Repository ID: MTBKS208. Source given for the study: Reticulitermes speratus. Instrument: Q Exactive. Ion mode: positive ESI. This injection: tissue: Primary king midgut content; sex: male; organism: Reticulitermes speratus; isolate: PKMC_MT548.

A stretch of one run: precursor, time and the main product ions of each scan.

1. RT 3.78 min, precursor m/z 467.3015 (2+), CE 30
**major [above 30% of base peak]** 89.060, 133.086, 177.112
**moderate [5-30%]** 73.029, 80.055, 87.045, 91.594, 102.068, 124.081, 131.070, 149.118, 155.099, 221.138
**minor [below 5%]** 73.066, 134.090, 199.126

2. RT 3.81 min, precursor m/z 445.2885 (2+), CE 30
**major [above 30% of base peak]** 89.061, 133.086
**moderate [5-30%]** 73.029, 80.055, 87.045, 91.590, 91.596, 102.068, 107.071, 124.081, 131.071, 149.117, 155.099, 164.105, 177.112, 199.126, 221.139, 727.238
**minor [below 5%]** 73.066, 87.081, 90.064, 134.089, 175.097, 283.176, 359.032, 626.065, 707.245, 763.968

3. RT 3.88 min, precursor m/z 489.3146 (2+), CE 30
**major [above 30% of base peak]** 89.060, 133.086, 177.112
**moderate [5-30%]** 73.029, 80.055, 87.045, 90.064, 91.592, 102.068, 124.081, 149.118, 155.099, 199.126
**minor [below 5%]** 107.071, 115.076, 131.071, 134.090, 145.845, 221.138, 239.149, 261.248, 283.175, 285.181, 300.978, 352.548, 373.230, 678.376, 724.507

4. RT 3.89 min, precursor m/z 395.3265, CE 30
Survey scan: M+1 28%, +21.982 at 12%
**major [above 30% of base peak]** 90.977, 95.086, 342.282, 343.265, 360.289
**moderate [5-30%]** 162.806, 187.840, 244.997

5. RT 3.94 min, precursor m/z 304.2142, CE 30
**major [above 30% of base peak]** 111.117
**moderate [5-30%]** 69.071, 112.121, 199.170

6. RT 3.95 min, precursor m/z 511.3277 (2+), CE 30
**major [above 30% of base peak]** 89.061, 133.086
**moderate [5-30%]** 73.029, 75.665, 77.161, 78.629, 79.879, 80.055, 87.045, 91.590, 91.595, 102.068, 115.281, 134.247, 134.318, 155.100, 177.112, 180.896, 221.138, 432.039, 432.122, 608.111, 899.290

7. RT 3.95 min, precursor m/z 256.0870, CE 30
**major [above 30% of base peak]** 128.950, 130.979, 131.974, 145.966, 146.961, 163.976, 174.021, 186.992, 203.180, 221.189, 239.149
**moderate [5-30%]** 128.958, 133.085, 133.101, 135.179, 146.973, 147.230, 147.980, 192.977, 206.024, 221.154

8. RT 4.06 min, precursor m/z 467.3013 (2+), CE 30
**major [above 30% of base peak]** 89.061, 133.086
**moderate [5-30%]** 73.029, 80.055, 87.045, 91.594, 102.068, 107.071, 124.081, 134.090, 149.118, 177.112
**minor [below 5%]** 73.066, 90.064, 131.071, 155.100, 221.139

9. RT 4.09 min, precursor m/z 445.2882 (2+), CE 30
**major [above 30% of base peak]** 89.061, 133.086, 177.113
**moderate [5-30%]** 73.029, 80.055, 87.045, 90.063, 91.595, 102.068, 107.071, 131.071, 155.099, 199.125, 221.139, 359.029
**minor [below 5%]** 76.513, 85.113, 85.746, 120.043, 124.081, 142.905, 149.118, 152.729, 220.956, 243.776, 335.805, 437.022

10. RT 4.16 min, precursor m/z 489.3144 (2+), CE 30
**major [above 30% of base peak]** 89.060, 133.086
**moderate [5-30%]** 73.029, 80.055, 87.045, 91.594, 102.068, 149.117, 155.099, 177.113, 221.139
**minor [below 5%]** 73.065, 90.064, 107.071, 124.081, 131.071, 134.089, 159.869, 164.105, 171.069, 175.097, 255.656, 283.176, 564.980, 768.072

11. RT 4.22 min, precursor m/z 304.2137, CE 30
**major [above 30% of base peak]** 111.117
**moderate [5-30%]** 69.071, 112.121, 199.170

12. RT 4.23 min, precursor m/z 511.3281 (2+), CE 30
**major [above 30% of base peak]** 89.060, 133.086
**moderate [5-30%]** 76.407, 80.055, 84.141, 87.045, 91.592, 91.747, 100.692, 102.068, 108.066, 118.038, 177.112, 216.950, 426.635, 689.776
